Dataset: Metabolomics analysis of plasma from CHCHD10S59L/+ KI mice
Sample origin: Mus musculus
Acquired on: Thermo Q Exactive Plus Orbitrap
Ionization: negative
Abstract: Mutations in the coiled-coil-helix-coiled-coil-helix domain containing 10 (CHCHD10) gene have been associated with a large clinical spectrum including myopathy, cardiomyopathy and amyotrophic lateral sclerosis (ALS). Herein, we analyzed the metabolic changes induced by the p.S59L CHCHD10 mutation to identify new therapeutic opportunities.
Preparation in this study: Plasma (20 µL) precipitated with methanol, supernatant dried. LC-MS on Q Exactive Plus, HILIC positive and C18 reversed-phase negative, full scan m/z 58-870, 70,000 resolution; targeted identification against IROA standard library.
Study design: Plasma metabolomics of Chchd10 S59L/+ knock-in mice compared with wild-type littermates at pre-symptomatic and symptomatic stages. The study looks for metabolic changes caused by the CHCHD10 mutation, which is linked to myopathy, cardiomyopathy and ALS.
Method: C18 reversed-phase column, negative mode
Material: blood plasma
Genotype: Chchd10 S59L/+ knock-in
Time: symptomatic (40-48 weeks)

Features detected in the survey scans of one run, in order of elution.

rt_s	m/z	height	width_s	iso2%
816	159.946	1.6e5	7	-
816	670.395	2.0e5	5	-
816	313.275	1.7e5	3	-
817	255.233	1.6e5	7	-
817	318.980	1.5e5	5	-
817	531.306	2.4e5	7	-
817	543.340	4.3e5	9	-
817	115.932	2.4e5	3	-
818	224.129	1.8e5	6	-
818	256.156	1.7e5	9	-
818	594.342	2.9e5	9	-
818	739.282	2.0e5	6	-
818	133.922	1.8e5	2	-
818	530.303	6.9e5	9	-
818	539.418	4.0e5	2	-
818	489.308	2.6e5	3	-
818	813.285	1.8e5	9	-
818	670.290	7.1e5	8	-
819	677.310	9.3e5	10	-
819	478.294	2.5e5	4	-
819	342.265	2.4e5	3	-
819	694.265	2.2e5	7	-
819	634.335	1.5e5	7	-
819	299.260	3.5e5	4	-
819	351.255	2.0e5	3	-
819	510.254	3.4e5	9	-
821	658.335	2.3e5	6	-
821	471.381	9.1e5	3	-
821	557.327	6.6e5	3	11
821	431.318	2.2e5	2	-
821	297.244	7.3e5	3	-
822	443.302	3.6e5	6	-
822	227.201	5.7e5	3	-
822	425.148	4.2e5	3	-
822	561.123	3.0e5	3	-
822	344.281	2.7e5	2	-
822	610.354	2.2e5	2	21
822	584.358	1.8e5	6	-
822	295.189	6.7e5	2	-
822	357.160	4.5e5	3	-
822	493.135	4.2e5	3	-
822	431.164	3.6e5	3	-
822	499.152	2.2e5	3	-
822	375.133	1.7e5	3	-
822	363.177	3.8e5	3	-
822	414.136	1.7e5	3	-
823	356.130	3.5e5	5	-
824	445.297	5.9e5	3	-
825	435.312	7.4e5	3	-
825	512.269	5.3e5	9	-
825	313.239	2.9e5	4	-
826	367.247	2.9e5	3	-
826	115.932	2.5e5	2	-
826	114.989	1.7e5	9	-
826	369.205	3.4e5	3	-
826	437.193	1.7e5	3	-
827	114.933	8.4e5	8	-
827	341.270	2.5e5	3	-
827	566.278	2.2e5	9	-
827	285.244	8.2e5	4	-
827	377.143	2.3e5	2	-
827	413.193	1.8e5	3	-
828	114.989	1.6e5	2	-
828	277.218	7.9e5	4	-
828	419.302	6.8e5	3	-
828	499.294	3.7e5	8	-
828	443.302	3.0e5	4	-
828	345.205	1.7e5	4	-
828	437.328	1.7e5	4	-
828	455.318	1.7e5	2	-
828	335.260	3.8e5	3	-
829	531.287	2.0e5	3	-
829	146.960	5.0e5	3	-
829	114.989	2.3e5	10	-
830	115.907	3.2e5	2	-
830	312.255	5.0e5	3	-
830	313.165	2.6e5	32	-
830	564.347	3.6e5	3	-
830	671.269	1.5e5	3	32
830	767.244	6.3e5	3	13
831	770.310	2.3e5	7	-
831	115.932	3.5e5	2	-
832	702.323	5.2e5	7	-
832	644.852	1.8e5	10	-
833	171.102	3.0e5	3	-
833	115.907	2.9e5	3	-
833	421.297	2.7e5	4	-
833	650.405	1.7e5	6	-
833	198.931	4.9e5	69	-
834	514.894	7.7e5	20	-
834	520.911	6.8e5	21	-
834	588.899	4.5e5	20	-
834	496.275	4.0e5	9	-
834	650.869	3.7e5	14	-
834	362.942	3.2e5	21	-
834	564.331	2.5e5	8	-
834	246.887	2.3e5	7	-
834	718.857	2.0e5	12	-
834	447.144	1.9e5	20	-
834	802.562	1.7e5	14	-
